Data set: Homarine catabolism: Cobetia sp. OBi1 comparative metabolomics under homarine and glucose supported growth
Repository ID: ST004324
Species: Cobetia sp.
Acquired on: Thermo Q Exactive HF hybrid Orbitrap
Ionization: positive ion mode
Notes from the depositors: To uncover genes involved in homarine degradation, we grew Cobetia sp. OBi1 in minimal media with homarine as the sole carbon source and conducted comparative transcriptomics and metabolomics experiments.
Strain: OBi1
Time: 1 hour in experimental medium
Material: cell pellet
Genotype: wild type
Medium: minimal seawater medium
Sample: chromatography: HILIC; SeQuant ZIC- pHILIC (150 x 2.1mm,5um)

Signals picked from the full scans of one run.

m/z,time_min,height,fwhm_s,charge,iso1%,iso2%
382.130,16.33,1.9e4,222,-,-,-
134.118,16.33,8.2e3,149,-,-,-
199.943,16.47,9.7e3,11,-,-,-
180.898,16.51,1.8e4,10,-,-,-
535.189,16.51,1.4e4,11,-,-,-
260.001,16.51,9.3e3,13,-,-,-
158.916,16.53,2.3e4,11,-,-,-
378.904,16.53,7.8e3,62,-,-,-
79.990,16.56,8.2e3,81,-,-,-
80.948,16.58,9.4e3,12,-,-,-
196.013,16.58,8.4e3,109,-,-,-
456.883,16.60,8.0e3,56,-,-,-
474.894,16.74,1.8e4,188,-,-,-
104.107,16.74,1.4e4,73,-,-,-
115.087,16.76,6.5e4,138,-,-,-
400.888,16.76,4.2e4,168,-,-,-
354.099,16.76,3.5e4,275,-,-,-
382.877,16.76,1.0e4,178,-,-,-
392.288,16.76,9.6e3,174,-,-,-
116.127,16.76,8.4e3,262,-,-,-
536.166,16.76,8.3e3,19,-,-,-
310.045,16.76,8.0e3,124,-,-,-
416.862,16.76,7.6e3,98,-,-,-
399.891,16.77,1.3e4,125,-,-,-
188.128,16.77,8.4e3,143,-,-,-
183.010,16.81,1.3e4,144,-,-,-
478.865,16.81,1.2e4,114,-,-,-
61.062,16.81,1.0e4,52,-,-,-
175.108,16.82,2.3e4,23,-,-,-
269.167,16.82,1.1e4,23,-,-,-
308.144,16.82,1.0e4,19,-,-,-
60.067,16.82,9.9e3,159,-,-,-
144.081,16.82,8.6e3,36,-,-,-
323.057,16.82,7.8e3,16,-,-,-
290.146,16.86,2.6e4,26,-,-,-
290.172,16.88,1.3e4,21,-,-,-
103.051,16.88,7.6e3,12,-,-,-
80.948,16.89,1.0e4,6,-,-,-
268.163,16.91,8.8e4,24,-,-,-
158.081,16.91,8.7e4,23,-,-,-
230.158,16.91,2.2e4,22,-,-,-
189.135,16.91,1.8e4,72,-,-,-
140.071,16.91,1.5e4,24,-,-,-
106.066,16.91,1.1e4,20,-,-,-
134.097,16.91,9.2e3,34,-,-,-
79.990,16.91,9.0e3,114,-,-,-
167.013,16.91,7.9e3,54,-,-,-
140.107,16.91,7.7e3,51,-,-,-
288.290,16.91,7.6e3,24,-,-,-
268.151,16.93,1.6e4,18,-,-,-
112.112,16.93,8.6e3,37,-,-,-
212.212,16.95,9.5e3,58,-,-,-
252.940,16.96,1.1e4,232,-,-,-
161.129,16.98,8.9e4,28,1,9,-
144.102,17.00,3.7e4,29,-,-,-
397.974,17.07,1.1e4,94,-,-,-
428.037,17.07,8.0e3,9,-,-,-
61.042,17.08,8.8e3,103,-,-,-
147.076,17.12,5.5e4,4,-,-,-
262.888,17.12,2.7e4,8,-,-,-
141.074,17.12,2.4e4,7,-,-,-
161.092,17.12,2.3e4,9,-,-,-
204.913,17.12,1.1e4,33,-,-,-
144.081,17.12,1.0e4,9,-,-,-
131.082,17.12,9.0e3,111,-,-,-
144.066,17.12,8.4e3,16,-,-,-
179.064,17.12,7.9e3,62,-,-,-
145.097,17.12,7.9e3,19,-,-,-
202.181,17.12,7.7e3,12,-,-,-
456.027,17.14,1.5e4,94,-,-,-
103.051,17.21,8.4e3,15,-,-,-
159.077,17.25,8.5e4,4,-,-,-
370.963,17.28,9.3e3,97,-,-,-
156.150,17.35,8.6e3,21,-,-,-
159.077,17.37,4.5e4,6,-,-,-
401.888,17.41,1.1e4,25,-,-,-
250.892,17.44,7.8e3,82,-,-,-
136.076,17.46,1.1e4,415,-,-,-
139.087,17.46,7.7e3,55,-,-,-
96.056,17.48,6.7e4,15,-,-,-
120.056,17.48,4.0e4,11,-,-,-
212.074,17.48,3.9e4,26,-,-,-
69.045,17.48,3.4e4,22,-,-,-
85.051,17.48,3.0e4,11,-,-,-
107.061,17.48,2.1e4,17,-,-,-
106.066,17.48,1.7e4,9,-,-,-
120.081,17.48,1.5e4,23,-,-,-
144.081,17.48,1.5e4,26,-,-,-
97.051,17.48,1.3e4,21,-,-,-
140.107,17.48,8.7e3,42,-,-,-
121.051,17.48,8.6e3,10,-,-,-
148.112,17.48,8.5e3,44,-,-,-
156.138,17.48,7.7e3,29,-,-,-
70.041,17.49,9.1e3,8,-,-,-
272.143,17.51,3.7e4,38,-,-,-
134.097,17.51,1.2e4,22,-,-,-
219.048,17.51,9.1e3,53,-,-,-
324.077,17.51,8.9e3,165,-,-,-
108.045,17.53,8.1e3,13,-,-,-
73.085,17.56,8.9e3,84,-,-,-
61.062,17.60,8.0e3,26,-,-,-
257.933,17.62,7.1e4,12,-,-,-
262.889,17.62,3.3e4,14,-,-,-
274.960,17.62,1.3e4,10,-,-,-
105.045,17.62,1.2e4,77,-,-,-
261.121,17.62,7.8e3,54,-,-,-
279.915,17.62,7.7e3,10,-,-,-
284.871,17.63,2.0e4,15,-,-,-
431.014,17.63,1.2e4,139,-,-,-
167.013,17.63,8.2e3,68,-,-,-
176.140,17.68,3.0e4,334,-,-,-
259.951,17.70,7.5e3,51,-,-,-
114.055,17.72,7.7e3,69,-,-,-
429.016,17.74,1.9e4,109,-,-,-
85.040,17.74,7.7e3,26,-,-,-
180.904,17.75,9.2e3,106,-,-,-
441.902,17.75,7.8e3,10,-,-,-
141.102,17.75,7.7e3,20,-,-,-
224.909,17.77,1.1e4,143,-,-,-
416.862,17.77,8.4e3,12,-,-,-
402.884,17.77,7.5e3,4,-,-,-
151.097,17.81,8.2e3,80,-,-,-
202.918,17.82,9.0e3,60,-,-,-
343.296,17.84,9.4e3,276,-,-,-
226.904,17.84,7.8e3,36,-,-,-
401.888,17.86,1.3e4,39,-,-,-
128.082,17.86,7.8e3,14,-,-,-
411.990,17.88,4.6e4,180,-,-,-
208.935,17.88,4.3e4,128,-,-,-
194.998,17.88,2.6e4,247,-,-,-
413.988,17.88,2.0e4,110,-,-,-
224.946,17.88,8.6e3,68,-,-,-
226.116,17.88,8.5e3,8,-,-,-
214.984,17.89,2.7e4,123,-,-,-
159.077,17.91,6.9e4,4,-,-,-
139.988,17.98,5.4e4,216,-,-,-
209.013,18.04,2.2e4,203,-,-,-
164.971,18.05,3.1e4,138,-,-,-
131.090,18.05,1.7e4,30,-,-,-
169.002,18.05,1.1e4,168,-,-,-
251.136,18.05,1.1e4,26,-,-,-
116.127,18.05,8.0e3,62,-,-,-
144.066,18.07,1.7e4,33,-,-,-
129.102,18.07,1.5e4,41,-,-,-
297.041,18.07,8.1e3,17,-,-,-
181.015,18.09,3.0e4,232,-,-,-
166.966,18.09,1.3e4,132,-,-,-
201.973,18.09,1.0e4,163,-,-,-
85.085,18.09,8.7e3,21,-,-,-
139.076,18.09,7.6e3,61,-,-,-
178.986,18.11,7.3e4,189,-,-,-
193.002,18.11,6.3e4,246,-,-,-
169.095,18.11,4.5e4,22,-,-,-
200.968,18.11,3.3e4,167,-,-,-
222.950,18.11,1.7e4,85,-,-,-
249.068,18.11,1.0e4,28,-,-,-
191.077,18.13,7.0e4,24,-,-,-
231.070,18.13,2.4e4,23,-,-,-
141.984,18.13,2.2e4,165,-,-,-
196.013,18.16,9.8e3,106,-,-,-
159.077,18.18,4.3e4,4,-,-,-
209.075,18.20,1.7e4,24,-,-,-
126.055,18.23,8.4e3,46,-,-,-
183.993,18.29,1.0e4,166,-,-,-
156.991,18.32,5.9e4,112,-,-,-
84.045,18.32,4.9e4,6,-,-,-
96.056,18.32,4.8e4,21,-,-,-
120.056,18.32,2.7e4,14,-,-,-
107.061,18.32,1.7e4,21,-,-,-
99.067,18.32,9.9e3,21,-,-,-
70.041,18.32,8.7e3,12,-,-,-
114.075,18.32,8.6e3,66,-,-,-
126.078,18.32,8.6e3,7,-,-,-
85.051,18.34,2.1e4,15,-,-,-
113.046,18.34,1.5e4,15,-,-,-
73.085,18.34,1.0e4,45,-,-,-
137.057,18.34,9.0e3,8,-,-,-
96.064,18.34,8.3e3,18,-,-,-
138.055,18.34,8.2e3,57,-,-,-
183.965,18.36,3.0e4,6,-,-,-
224.979,18.36,2.0e4,11,-,-,-
180.895,18.36,1.9e4,12,-,-,-
204.913,18.36,1.4e4,10,-,-,-
80.948,18.36,1.2e4,23,-,-,-
174.113,18.36,8.1e3,100,-,-,-
147.077,18.37,3.9e4,6,-,-,-
153.091,18.37,2.7e4,9,-,-,-
244.024,18.37,1.7e4,13,-,-,-
158.913,18.37,1.4e4,5,-,-,-
99.092,18.37,1.2e4,56,-,-,-
120.081,18.37,1.0e4,22,-,-,-
126.103,18.37,7.8e3,32,-,-,-
77.040,18.37,7.5e3,60,-,-,-
536.166,18.39,7.8e3,61,-,-,-
260.197,18.39,7.7e3,17,-,-,-
207.018,18.41,5.2e4,251,-,-,-
181.997,18.41,2.3e4,125,-,-,-
216.980,18.41,1.1e4,173,-,-,-
108.056,18.41,8.0e3,31,-,-,-
240.143,18.41,7.6e3,30,-,-,-
334.090,18.43,9.7e3,5,-,-,-
317.078,18.43,8.6e3,36,-,-,-
370.963,18.43,7.5e3,9,-,-,-
85.040,18.44,9.7e3,27,-,-,-
72.045,18.44,9.2e3,70,-,-,-
122.060,18.44,8.0e3,39,-,-,-
148.112,18.49,9.3e3,32,-,-,-
134.097,18.53,9.4e3,52,-,-,-
180.982,18.55,3.1e4,183,-,-,-
202.964,18.55,1.4e4,114,-,-,-
290.975,18.55,9.5e3,115,-,-,-
183.018,18.55,7.6e3,9,-,-,-
186.953,18.56,6.5e4,194,-,-,-
188.948,18.58,2.8e4,171,-,-,-
210.930,18.58,1.9e4,114,-,-,-
144.081,18.58,1.1e4,37,-,-,-
176.962,18.60,8.8e3,131,-,-,-
422.869,18.60,8.0e3,27,-,-,-
373.946,18.60,7.8e3,19,-,-,-
210.029,18.62,9.4e3,212,-,-,-
478.865,18.62,9.0e3,34,-,-,-
209.154,18.62,7.9e3,27,-,-,-
214.180,18.62,7.5e3,20,-,-,-
230.917,18.63,2.5e4,112,-,-,-
226.904,18.63,7.8e3,36,-,-,-
157.074,18.63,7.8e3,19,-,-,-
249.961,18.68,8.7e3,150,-,-,-
259.951,18.68,7.8e3,38,-,-,-
113.060,18.70,8.7e3,60,-,-,-
243.000,18.70,7.5e3,23,-,-,-
232.912,18.74,1.1e4,105,-,-,-
292.909,18.81,8.1e3,26,-,-,-
179.064,18.82,8.7e3,35,-,-,-
151.097,18.82,8.3e3,58,-,-,-
138.105,18.84,4.4e4,7,-,-,-
150.092,18.84,9.9e3,34,-,-,-
259.076,18.86,8.5e3,12,-,-,-
72.045,18.89,8.6e3,32,-,-,-
130.098,18.91,3.5e4,38,-,-,-
116.127,18.91,7.6e3,23,-,-,-
197.101,18.92,7.0e4,26,-,-,-
238.115,18.92,1.0e4,28,-,-,-
223.083,18.92,9.4e3,24,-,-,-
184.130,18.94,6.9e4,30,-,-,-
269.084,18.94,1.2e4,25,-,-,-
219.083,18.96,3.0e4,31,-,-,-
176.116,18.96,3.0e4,28,-,-,-
158.093,18.96,2.1e4,30,-,-,-
247.090,18.96,2.0e4,32,-,-,-
187.132,18.96,1.9e4,30,-,-,-
237.081,18.96,9.3e3,21,-,-,-
245.065,18.96,8.7e3,30,-,-,-
122.946,18.96,7.8e3,55,-,-,-
248.123,18.98,2.3e4,31,-,-,-
71.050,18.98,8.0e3,263,-,-,-
158.097,18.98,7.6e3,70,-,-,-
147.077,18.99,3.5e4,3,-,-,-
153.091,18.99,3.4e4,4,-,-,-
183.965,18.99,2.6e4,12,-,-,-
244.024,18.99,2.0e4,7,-,-,-
117.114,18.99,1.9e4,9,-,-,-
262.888,18.99,1.9e4,5,-,-,-
222.911,18.99,1.3e4,12,-,-,-
204.913,18.99,1.2e4,22,-,-,-
61.062,18.99,9.9e3,68,-,-,-
144.080,18.99,7.9e3,4,-,-,-
60.058,19.01,6.6e4,42,-,-,-
79.990,19.01,8.7e3,69,-,-,-
127.098,19.01,8.1e3,39,-,-,-
65.020,19.01,7.5e3,17,-,-,-
229.091,19.03,6.2e4,30,-,-,-
122.085,19.03,3.8e4,28,-,-,-
189.099,19.03,9.2e3,18,-,-,-
177.123,19.03,8.1e3,27,-,-,-
209.154,19.03,7.9e3,9,-,-,-
138.105,19.04,6.1e4,26,-,-,-
167.104,19.04,3.3e4,27,-,-,-
73.085,19.04,8.3e3,15,-,-,-
179.064,19.04,8.2e3,71,-,-,-
85.040,19.04,8.2e3,11,-,-,-
287.082,19.04,7.7e3,23,-,-,-
324.077,19.04,7.6e3,6,-,-,-
114.559,19.04,7.5e3,13,-,-,-
275.143,19.06,1.2e4,4,-,-,-
229.117,19.08,1.0e4,27,-,-,-
91.051,19.11,5.2e4,11,-,-,-
138.055,19.11,3.1e4,5,-,-,-
230.085,19.11,2.5e4,6,-,-,-
117.066,19.11,2.1e4,12,-,-,-
273.127,19.11,1.9e4,6,-,-,-
198.017,19.11,1.6e4,31,-,-,-
126.103,19.11,1.6e4,7,-,-,-
170.027,19.11,1.4e4,18,-,-,-
131.082,19.11,1.2e4,21,-,-,-
129.102,19.11,1.1e4,41,-,-,-
156.077,19.11,1.1e4,33,-,-,-
141.066,19.11,1.0e4,15,-,-,-
250.051,19.11,9.2e3,126,-,-,-
114.103,19.11,8.3e3,7,-,-,-
136.087,19.11,8.0e3,13,-,-,-
156.102,19.11,7.9e3,13,-,-,-
229.073,19.13,8.0e3,19,-,-,-
76.040,19.13,7.6e3,106,-,-,-
136.103,19.14,1.8e4,32,-,-,-
343.296,19.14,8.9e3,24,-,-,-
140.107,19.14,7.9e3,4,-,-,-
140.126,19.16,9.2e3,11,-,-,-
133.097,19.18,7.5e3,24,-,-,-
397.974,19.21,8.5e3,58,-,-,-
392.288,19.25,9.1e3,127,-,-,-
144.081,19.30,8.1e3,11,-,-,-
198.944,19.32,7.6e3,31,-,-,-
156.077,19.37,7.9e3,12,-,-,-
145.097,19.37,7.8e3,22,-,-,-
139.087,19.39,7.7e3,6,-,-,-
230.085,19.40,2.3e4,9,-,-,-
151.097,19.40,8.5e3,60,-,-,-
268.893,19.40,8.3e3,47,-,-,-
114.559,19.40,8.1e3,16,-,-,-
148.061,19.44,7.5e4,7,-,-,-
183.965,19.44,3.6e4,5,-,-,-
147.077,19.44,2.0e4,6,-,-,-
180.895,19.44,1.9e4,14,-,-,-
262.888,19.44,1.8e4,7,-,-,-
141.074,19.44,1.8e4,6,-,-,-
244.024,19.44,1.7e4,10,-,-,-
222.911,19.44,1.4e4,8,-,-,-
273.127,19.44,1.1e4,12,-,-,-
161.092,19.44,1.0e4,5,-,-,-
131.082,19.44,1.0e4,20,-,-,-
104.107,19.44,7.7e3,63,-,-,-
80.948,19.46,1.2e4,10,-,-,-
224.909,19.49,8.2e3,67,-,-,-
220.932,19.51,8.6e3,41,-,-,-
124.076,19.52,7.5e3,9,-,-,-
165.031,19.61,7.5e3,19,-,-,-
193.134,19.73,8.5e3,14,-,-,-
226.904,19.73,8.3e3,19,-,-,-
179.035,19.86,1.3e4,111,-,-,-
106.066,19.86,1.1e4,27,-,-,-
478.865,19.86,7.9e3,31,-,-,-
401.887,19.89,1.0e4,64,-,-,-
181.048,19.89,8.2e3,23,-,-,-
119.061,19.91,8.7e3,32,-,-,-
148.112,19.93,7.8e3,29,-,-,-
243.000,19.94,7.7e3,41,-,-,-
391.960,19.96,9.3e3,44,-,-,-
82.066,19.96,9.2e3,12,-,-,-
447.926,19.96,7.6e3,12,-,-,-
364.881,19.98,7.6e3,28,-,-,-
382.877,19.99,8.5e3,71,-,-,-
165.031,20.05,8.2e3,45,-,-,-
158.922,20.05,7.6e3,19,-,-,-
165.071,20.10,2.4e4,108,-,-,-
122.946,20.10,9.3e3,102,-,-,-
122.060,20.10,8.8e3,54,-,-,-
77.039,20.10,7.8e3,33,-,-,-
533.326,20.15,5.4e4,7,-,-,-
159.077,20.15,1.6e4,9,-,-,-
171.186,20.15,8.2e3,25,-,-,-
60.067,20.20,7.7e3,21,-,-,-
244.024,20.22,8.2e3,33,-,-,-
447.347,20.24,4.2e4,9,1,28,-
204.913,20.26,1.1e4,16,-,-,-
138.055,20.27,9.4e3,27,-,-,-
273.127,20.27,8.0e3,7,-,-,-
130.958,20.27,7.8e3,93,-,-,-
126.092,20.27,7.5e3,32,-,-,-
195.088,20.29,1.2e4,18,-,-,-
158.097,20.29,7.7e3,19,-,-,-
80.948,20.33,7.9e3,18,-,-,-
82.066,20.36,8.5e3,82,-,-,-
117.114,20.36,7.9e3,10,-,-,-
99.067,20.36,7.6e3,12,-,-,-
120.056,20.38,2.5e4,15,-,-,-
107.061,20.38,2.2e4,17,-,-,-
85.051,20.38,2.2e4,10,-,-,-
106.066,20.38,1.5e4,13,-,-,-
144.081,20.38,1.3e4,22,-,-,-
120.081,20.38,1.1e4,19,-,-,-
137.057,20.38,9.6e3,4,-,-,-
148.112,20.38,9.3e3,52,-,-,-
138.055,20.39,7.7e3,27,-,-,-
79.990,20.41,8.8e3,70,-,-,-
98.080,20.41,8.1e3,22,-,-,-
122.547,20.45,8.8e3,8,-,-,-
115.076,20.45,7.5e3,10,-,-,-
316.044,20.46,8.6e3,48,-,-,-
116.144,20.46,8.3e3,68,-,-,-
129.957,20.48,9.8e3,171,-,-,-
391.960,20.48,8.1e3,28,-,-,-
453.881,20.50,8.5e3,72,-,-,-
98.985,20.50,7.6e3,54,-,-,-
179.064,20.55,9.3e3,56,-,-,-
178.058,20.57,7.7e3,106,-,-,-
76.040,20.60,8.5e3,92,-,-,-
104.107,20.62,7.7e3,18,-,-,-
220.134,20.64,7.9e3,66,-,-,-
166.071,20.64,7.8e3,12,-,-,-
412.889,20.65,7.9e3,16,-,-,-
